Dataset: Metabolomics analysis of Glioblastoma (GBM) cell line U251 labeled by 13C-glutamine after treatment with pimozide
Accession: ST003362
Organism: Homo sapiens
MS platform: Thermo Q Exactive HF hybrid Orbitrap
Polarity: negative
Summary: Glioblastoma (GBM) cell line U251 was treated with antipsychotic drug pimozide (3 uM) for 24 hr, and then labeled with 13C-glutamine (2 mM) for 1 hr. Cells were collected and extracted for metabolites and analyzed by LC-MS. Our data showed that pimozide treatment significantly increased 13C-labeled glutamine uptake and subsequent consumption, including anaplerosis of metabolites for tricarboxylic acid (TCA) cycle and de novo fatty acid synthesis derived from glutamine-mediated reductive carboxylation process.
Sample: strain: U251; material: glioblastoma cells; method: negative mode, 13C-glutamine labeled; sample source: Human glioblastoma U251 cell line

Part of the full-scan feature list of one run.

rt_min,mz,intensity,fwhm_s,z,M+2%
4.72,473.281,1.7e5,1,-,-
4.72,186.077,1.7e5,2,-,-
4.72,543.265,1.5e5,1,-,-
4.72,278.973,2.1e5,1,-,-
4.72,505.009,1.8e5,2,-,-
4.72,473.003,1.8e5,2,-,-
4.72,318.982,1.4e5,2,-,-
4.72,234.984,1.3e5,2,-,-
4.72,269.082,1.3e5,1,-,-
4.72,356.999,8.2e5,1,1,-
4.72,339.008,5.3e5,2,1,-
4.72,423.009,3.1e5,1,-,-
4.72,300.992,2.7e5,2,-,-
4.72,405.020,2.7e5,1,-,-
4.72,332.999,2.0e5,2,-,-
4.72,455.015,2.0e5,1,-,-
4.72,227.129,2.0e5,1,-,-
4.72,433.014,1.8e5,1,-,-
4.72,231.087,1.5e5,2,-,-
4.72,487.021,1.5e5,1,-,-
4.72,213.056,1.4e5,1,-,-
4.72,387.028,1.4e5,1,-,-
4.73,173.082,6.0e5,3,-,-
4.73,324.992,4.8e5,2,-,-
4.73,374.988,4.2e5,2,-,-
4.73,391.002,4.0e5,1,-,-
4.73,268.985,3.5e5,1,-,-
4.73,368.999,3.1e5,2,-,-
4.73,355.022,2.6e5,1,-,-
4.73,440.997,2.1e5,1,-,-
4.73,207.066,2.1e5,1,-,-
4.73,408.990,2.1e5,1,-,-
4.73,451.001,1.9e5,1,-,-
4.73,236.979,1.9e5,1,-,-
4.73,342.982,1.8e5,1,-,-
4.73,418.994,1.7e5,2,-,-
4.73,406.995,1.6e5,2,-,-
4.73,305.004,1.4e5,2,-,-
4.73,483.005,1.4e5,2,-,-
4.73,437.025,1.4e5,1,-,-
